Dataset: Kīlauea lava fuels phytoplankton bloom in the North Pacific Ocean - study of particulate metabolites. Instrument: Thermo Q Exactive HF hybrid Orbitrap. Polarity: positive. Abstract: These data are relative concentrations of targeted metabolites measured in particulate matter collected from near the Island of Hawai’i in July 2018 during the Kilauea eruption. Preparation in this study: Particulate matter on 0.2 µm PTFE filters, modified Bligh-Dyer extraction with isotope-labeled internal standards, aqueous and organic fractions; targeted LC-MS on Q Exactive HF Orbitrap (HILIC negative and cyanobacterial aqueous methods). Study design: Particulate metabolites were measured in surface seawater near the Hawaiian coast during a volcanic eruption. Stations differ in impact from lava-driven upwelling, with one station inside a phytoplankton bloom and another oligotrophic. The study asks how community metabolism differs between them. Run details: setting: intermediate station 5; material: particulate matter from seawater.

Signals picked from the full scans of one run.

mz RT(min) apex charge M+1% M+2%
99.9802 0.69 5.7e5 - - -
620.5476 0.69 5.7e5 - - -
800.4122 0.69 5.6e5 - - -
760.4474 0.69 5.5e5 - - -
231.8745 0.69 5.4e5 - - -
291.8302 0.69 5.2e5 - - -
510.6209 0.69 5.0e5 - - -
598.5540 0.69 5.0e5 - - -
788.4329 0.69 5.0e5 - - -
308.7584 0.69 4.9e5 - - -
590.5658 0.69 4.9e5 - - -
137.9981 0.69 4.7e5 - - -
398.7333 0.69 4.6e5 - - -
840.4002 0.69 4.6e5 - - -
762.4443 0.69 4.4e5 - - -
604.5447 0.69 4.3e5 - - -
740.4563 0.69 4.2e5 - - -
474.6481 0.69 4.1e5 - - -
175.9130 0.69 4.1e5 - - -
289.8331 0.69 4.0e5 - - -
626.5380 0.69 3.9e5 - - -
321.8455 0.69 3.9e5 - - -
842.3947 0.69 3.9e5 - - -
684.4961 0.69 3.9e5 - - -
480.6401 0.69 3.9e5 - - -
145.0011 0.69 3.8e5 - - -
202.9593 0.69 3.7e5 - - -
654.5296 0.69 3.6e5 - - -
728.4769 0.69 3.6e5 - - -
765.5100 0.69 3.6e5 - - -
514.6496 0.69 3.1e5 - - -
214.9423 0.69 3.1e5 - - -
340.7750 0.69 3.1e5 - - -
512.6532 0.69 3.0e5 - - -
163.0115 0.69 2.8e5 - - -
214.8359 0.69 8.9e5 - - -
650.5654 0.69 8.0e5 - - -
790.4738 0.69 7.8e5 - - -
734.5123 0.69 7.5e5 - - -
318.7917 0.69 7.5e5 - - -
